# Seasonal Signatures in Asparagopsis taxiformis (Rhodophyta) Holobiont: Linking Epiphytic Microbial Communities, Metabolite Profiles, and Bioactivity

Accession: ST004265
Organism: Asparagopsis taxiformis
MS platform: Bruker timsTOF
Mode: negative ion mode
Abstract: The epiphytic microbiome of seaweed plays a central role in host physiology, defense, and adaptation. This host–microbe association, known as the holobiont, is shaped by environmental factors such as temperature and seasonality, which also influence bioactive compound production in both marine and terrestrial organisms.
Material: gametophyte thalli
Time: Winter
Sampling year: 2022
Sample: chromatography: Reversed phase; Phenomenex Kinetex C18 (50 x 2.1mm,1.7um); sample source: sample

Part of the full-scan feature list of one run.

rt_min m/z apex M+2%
6.54 576.7172 1.4e3 -
6.57 354.8650 8.5e3 -
6.57 356.8264 7.9e3 -
6.57 358.8241 5.1e3 -
6.57 352.8672 4.8e3 -
6.57 356.8628 4.3e3 -
6.57 656.6088 4.1e3 -
6.57 530.6956 4.1e3 -
6.57 354.8290 3.9e3 -
6.57 566.5917 3.6e3 -
6.57 874.4990 2.2e3 -
6.57 704.5720 1.6e3 -
6.57 285.9760 1.6e3 -
6.57 698.6041 1.6e3 -
6.57 608.6769 1.6e3 -
6.57 662.6037 1.5e3 -
6.57 528.6954 1.4e3 -
6.57 332.9258 1.4e3 -
6.57 600.6590 1.2e3 -
6.59 876.4962 3.7e3 -
6.59 310.8387 3.6e3 -
6.59 878.4950 3.2e3 -
6.59 550.6804 2.3e3 -
6.59 271.2280 2.2e3 -
6.59 880.4944 2.2e3 -
6.59 614.6168 2.1e3 -
6.59 360.7367 2.0e3 -
6.59 630.6634 1.8e3 -
6.59 628.6694 1.4e3 -
6.59 390.7467 1.2e3 -
6.61 446.7098 8.6e3 -
6.61 228.8331 7.2e3 -
6.61 444.7118 6.6e3 -
6.61 430.6957 6.2e3 -
6.61 448.7084 5.9e3 -
6.61 384.6908 5.5e3 -
6.61 388.6866 5.0e3 -
6.61 434.6918 4.7e3 -
6.61 312.8352 2.6e3 -
6.61 772.5110 2.4e3 -
6.61 200.8383 1.8e3 -
6.61 358.7395 1.7e3 -
6.61 432.7577 1.6e3 -
6.61 491.2518 1.5e3 -
6.61 244.9065 1.4e3 -
6.64 389.2730 7.7e3 -
6.64 294.8441 5.5e3 -
6.64 768.5168 4.7e3 -
6.64 766.5191 4.1e3 -
6.64 770.5155 4.0e3 -
6.64 230.8310 3.7e3 -
6.64 552.6790 3.5e3 -
6.64 468.6127 2.5e3 -
6.64 466.6147 2.3e3 -
6.64 764.5179 2.1e3 -
6.64 670.5811 2.0e3 -
6.64 668.5839 2.0e3 -
6.64 282.8258 1.3e3 -
6.64 278.8303 1.3e3 -
6.67 480.5942 8.6e3 -
6.67 720.4943 8.1e3 -
6.67 302.8069 7.2e3 -
6.67 722.4934 6.7e3 -
6.67 444.6762 6.5e3 -
6.67 297.1535 5.6e3 -
6.67 484.5899 4.4e3 -
6.67 478.5964 4.1e3 -
6.67 414.7649 3.6e3 -
6.67 634.5975 3.3e3 -
6.67 362.7520 3.0e3 -
6.67 292.8458 3.0e3 -
6.67 528.5803 2.9e3 -
6.67 396.6720 2.6e3 -
6.67 204.9135 2.5e3 -
6.67 724.5668 2.4e3 -
6.67 404.6642 2.2e3 -
6.67 722.5684 2.2e3 -
6.67 658.6603 2.2e3 -
6.67 526.5827 2.1e3 -
6.67 616.5932 1.9e3 -
6.67 726.5580 1.9e3 -
6.67 632.5067 1.9e3 -
6.67 594.6492 1.8e3 -
6.67 562.5183 1.8e3 -
6.67 598.6994 1.5e3 -
6.70 814.4638 7.6e3 -
6.70 812.4669 6.8e3 -
6.70 440.6808 6.7e3 -
6.70 414.9046 6.4e3 -
6.70 506.5919 6.1e3 -
6.70 342.7615 5.5e3 -
6.70 504.5939 5.4e3 -
6.70 428.6640 5.2e3 -
6.70 816.4611 4.6e3 -
6.70 810.4687 4.4e3 -
6.70 360.7549 3.8e3 -
6.70 416.9024 3.5e3 -
6.70 636.5981 3.5e3 -
6.70 352.7506 3.4e3 -
6.70 620.5866 3.3e3 -
6.70 416.7624 3.0e3 -
6.70 618.5895 3.0e3 -
6.70 710.5172 2.6e3 -
6.70 690.5128 2.3e3 -
6.70 162.9201 2.2e3 -
6.70 530.5783 2.0e3 -
6.70 160.9221 2.0e3 -
6.70 364.7494 1.7e3 -
6.70 164.8995 1.7e3 -
6.70 596.6981 1.3e3 -
6.70 162.9012 1.3e3 -
6.70 440.8615 1.2e3 -
6.75 550.6641 5.3e3 -
6.75 291.2001 5.3e3 -
6.75 594.7266 4.0e3 -
6.75 552.6623 3.7e3 -
6.75 788.4278 3.1e3 -
6.75 786.4282 2.8e3 -
6.75 596.7246 2.8e3 -
6.75 708.5169 2.6e3 -
6.75 312.9148 2.4e3 -
6.75 592.7274 2.2e3 -
6.75 790.4242 2.0e3 -
6.75 706.5189 2.0e3 -
6.75 414.7483 1.9e3 -
6.75 784.4310 1.9e3 -
6.75 546.6665 1.7e3 -
6.77 274.8214 5.6e3 -
6.77 692.6631 3.4e3 -
6.77 694.6614 3.0e3 -
6.77 480.7905 2.9e3 -
6.77 690.6654 1.9e3 -
6.77 696.6592 1.7e3 -
6.77 376.9070 1.4e3 -
6.79 276.8193 4.7e3 -
6.79 456.8122 1.5e3 -
6.81 654.6494 6.3e3 -
6.81 364.8855 6.0e3 -
6.81 269.2125 5.6e3 -
6.81 656.6476 4.8e3 -
6.81 652.6504 4.3e3 -
6.81 568.7465 3.2e3 -
6.81 564.7122 2.7e3 -
6.81 602.6637 2.7e3 -
6.81 612.6594 2.7e3 -
6.81 562.7137 2.6e3 -
6.81 570.7453 2.5e3 -
6.81 162.9602 1.9e3 -
6.81 566.7119 1.6e3 -
6.81 718.5270 1.4e3 -
6.84 510.7039 8.7e3 -
6.84 690.4982 7.7e3 -
6.84 596.6243 5.4e3 -
6.84 598.6208 3.4e3 -
6.84 566.7490 2.3e3 -
6.84 444.8123 2.2e3 -
6.84 446.8105 2.1e3 -
6.84 532.6760 2.0e3 -
6.84 560.7159 1.7e3 -
6.87 518.6954 7.4e3 -
6.87 482.6735 5.6e3 -
6.87 406.8330 5.6e3 -
6.87 594.6256 4.9e3 -
6.87 408.8305 4.7e3 -
6.87 379.1902 4.5e3 -
6.87 678.5041 4.2e3 -
6.87 480.6754 3.6e3 -
6.87 445.1619 3.4e3 -
6.87 484.6720 3.4e3 -
6.87 452.8575 3.3e3 -
6.87 322.8387 3.2e3 -
6.87 334.7259 2.8e3 -
6.87 498.6866 2.6e3 -
6.87 530.6769 2.4e3 -
6.87 485.1541 2.4e3 -
6.87 454.8549 2.2e3 -
6.87 528.6800 1.9e3 -
6.87 500.6835 1.9e3 -
6.87 518.6522 1.8e3 -
6.87 404.8349 1.7e3 -
6.87 410.8290 1.6e3 -
6.87 466.6483 1.5e3 -
6.90 496.8068 8.2e3 -
6.90 844.3537 7.9e3 -
6.90 498.8050 7.8e3 -
6.90 246.9254 7.3e3 -
6.90 842.3555 6.9e3 -
6.90 248.9233 6.7e3 -
6.90 846.3522 6.5e3 -
6.90 648.7361 5.4e3 -
6.90 650.7350 4.2e3 -
6.90 646.7368 3.4e3 -
6.90 648.4987 3.3e3 -
6.90 494.8094 3.2e3 -
6.90 840.3577 3.2e3 -
6.90 332.7280 3.1e3 -
6.90 848.3495 3.0e3 -
6.90 596.6546 3.0e3 -
6.90 646.5025 2.9e3 -
6.90 500.8039 2.6e3 -
